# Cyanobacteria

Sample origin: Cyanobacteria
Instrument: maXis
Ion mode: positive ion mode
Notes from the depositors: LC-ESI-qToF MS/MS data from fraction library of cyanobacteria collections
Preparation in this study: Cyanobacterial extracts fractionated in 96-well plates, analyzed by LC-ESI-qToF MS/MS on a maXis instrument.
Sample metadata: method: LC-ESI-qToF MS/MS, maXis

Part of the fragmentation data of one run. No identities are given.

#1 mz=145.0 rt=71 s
data = [(98.0,15),(99.5,14),(106.0,23),(107.0,20),(108.0,22),(108.5,14),(115.0,42),(116.0,100),(124.0,23),(134.9,17),(135.0,13),(135.5,15),(137.0,14),(138.5,14)]

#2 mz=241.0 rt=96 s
data = [(96.1,7),(134.0,8),(163.0,92),(165.0,11),(172.6,7),(180.0,7),(181.0,100),(189.2,8),(200.1,8),(209.1,7),(215.0,8),(221.0,7),(239.1,8),(241.0,10)]

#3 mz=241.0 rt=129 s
data = [(101.9,11),(109.1,10),(117.0,10),(140.5,13),(156.0,12),(163.0,100),(164.0,10),(165.0,15),(180.1,11),(181.0,55),(191.1,12),(203.1,12),(206.9,11),(212.5,11)]

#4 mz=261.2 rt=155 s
data = [(86.8,8),(105.0,9),(109.1,9),(171.1,10),(180.0,11),(181.0,9),(183.0,8),(216.0,15),(219.5,9),(221.0,14),(237.0,10),(256.1,9),(261.1,9),(261.1,100)]

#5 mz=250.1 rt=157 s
data = [(154.4,8),(157.8,8),(162.0,11),(163.0,9),(181.0,10),(182.1,8),(187.6,8),(191.0,8),(210.3,9),(211.6,8),(216.9,8),(237.0,8),(241.5,8),(250.1,100)]

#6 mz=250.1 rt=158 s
data = [(51.1,6),(127.0,6),(152.9,5),(153.1,5),(171.1,6),(171.1,6),(193.0,6),(202.1,5),(205.0,6),(217.2,5),(222.6,6),(238.4,6),(241.0,8),(250.1,100)]

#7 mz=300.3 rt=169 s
data = [(131.0,5),(140.1,12),(149.2,5),(157.7,6),(163.0,12),(168.9,5),(181.0,6),(219.1,7),(235.7,5),(257.2,8),(263.7,7),(272.0,5),(288.0,6),(300.3,100)]

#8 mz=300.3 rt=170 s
data = [(101.0,5),(111.0,5),(140.1,11),(166.1,5),(171.1,6),(188.1,5),(198.0,5),(220.9,7),(221.1,4),(257.2,7),(263.7,9),(278.1,5),(300.3,100),(300.3,5)]

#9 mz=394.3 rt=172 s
data = [(177.3,11),(249.6,10),(256.9,12),(290.0,11),(314.0,11),(344.2,9),(358.2,19),(358.3,9),(359.2,29),(376.2,100),(377.2,27),(391.2,19),(392.2,11),(394.2,99)]

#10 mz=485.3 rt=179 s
data = [(187.1,15),(241.1,22),(347.0,14),(378.5,15),(405.9,17),(408.6,18),(413.3,17),(430.3,27),(432.3,15),(437.2,15),(449.3,26),(470.3,31),(471.3,22),(485.2,100)]

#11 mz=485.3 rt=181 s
data = [(201.1,11),(211.1,9),(249.0,10),(317.6,9),(348.1,8),(411.1,9),(412.3,20),(413.3,15),(414.3,14),(430.3,13),(448.3,17),(466.3,12),(470.3,18),(485.2,100)]

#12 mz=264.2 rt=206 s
data = [(91.0,7),(100.3,8),(167.1,7),(184.0,7),(198.0,8),(204.1,7),(216.5,8),(224.1,7),(225.1,7),(235.6,9),(236.1,7),(245.9,7),(264.1,11),(264.2,100)]
